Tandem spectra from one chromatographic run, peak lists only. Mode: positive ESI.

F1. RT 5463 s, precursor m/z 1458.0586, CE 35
DOMINANT [above 60% of base peak]: 428.583 | MAJOR [25-60%]: 471.257 / 1190.262

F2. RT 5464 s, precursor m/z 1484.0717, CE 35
DOMINANT [above 60% of base peak]: 742.383 / 601.541 | MAJOR [25-60%]: 740.372 / 600.646 / 767.711 | MINOR [5-25%]: 1341.312 / 767.003 / 603.091 / 743.644 / 1023.769 | TRACE [below 5%]: 602.264 / 1035.265 / 1075.017 / 599.378

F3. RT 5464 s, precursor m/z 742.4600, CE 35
DOMINANT [above 60% of base peak]: 601.604 | MINOR [5-25%]: 600.983

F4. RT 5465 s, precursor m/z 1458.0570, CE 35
DOMINANT [above 60% of base peak]: 601.590 / 716.489 | MAJOR [25-60%]: 742.307 / 575.410 | MINOR [5-25%]: 1345.673 / 853.507 / 539.516 | TRACE [below 5%]: 1060.436 / 1428.535 / 454.235

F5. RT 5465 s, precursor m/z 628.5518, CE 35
DOMINANT [above 60% of base peak]: 524.488 / 612.216 / 355.363 / 356.398 | MAJOR [25-60%]: 383.346 / 523.464 / 384.331 | MINOR [5-25%]: 508.237 / 589.615 / 598.758 | TRACE [below 5%]: 327.223 / 475.342 / 476.231 / 594.160

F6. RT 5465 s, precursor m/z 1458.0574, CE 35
DOMINANT [above 60% of base peak]: 741.271 / 575.776 | MAJOR [25-60%]: 573.690 | MINOR [5-25%]: 888.075 / 600.425 / 687.128

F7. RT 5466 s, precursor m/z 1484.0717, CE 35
DOMINANT [above 60% of base peak]: 742.336 / 601.517 | MINOR [5-25%]: 741.705

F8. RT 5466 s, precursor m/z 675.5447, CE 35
DOMINANT [above 60% of base peak]: 657.519 | MINOR [5-25%]: 658.168 / 598.365 / 339.291 | TRACE [below 5%]: 629.615 / 418.409 / 364.253 / 557.562 / 632.913 / 534.658

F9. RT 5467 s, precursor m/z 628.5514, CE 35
DOMINANT [above 60% of base peak]: 524.591 / 612.353 | MAJOR [25-60%]: 355.308 / 523.486 / 356.376 / 384.271 / 383.345 | MINOR [5-25%]: 327.230 / 508.207 | TRACE [below 5%]: 412.288 / 507.275

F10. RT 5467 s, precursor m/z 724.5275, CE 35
DOMINANT [above 60% of base peak]: 364.302 | MAJOR [25-60%]: 361.366 | MINOR [5-25%]: 706.535 | TRACE [below 5%]: 619.307

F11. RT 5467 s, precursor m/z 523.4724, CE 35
DOMINANT [above 60% of base peak]: 210.952 / 505.356 / 239.099 | MAJOR [25-60%]: 419.429 / 417.830 | MINOR [5-25%]: 392.097 / 164.937 / 296.842 / 373.938 / 470.421 / 482.152 / 252.983 / 291.343 / 514.407 | TRACE [below 5%]: 463.277

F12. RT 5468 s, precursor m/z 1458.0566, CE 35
DOMINANT [above 60% of base peak]: 741.694 | MAJOR [25-60%]: 715.272 | MINOR [5-25%]: 740.409 / 1440.807 / 1224.093 / 766.654 / 600.394 / 742.355 / 717.338 / 575.141 / 822.168 / 716.249 / 703.646 / 601.809 | TRACE [below 5%]: 984.926

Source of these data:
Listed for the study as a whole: food metagenome, blank sample
Instrument: LTQ-FT (Thermo Fisher Scientific)
This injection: food: Cheeses (processed); organism: food metagenome
Study: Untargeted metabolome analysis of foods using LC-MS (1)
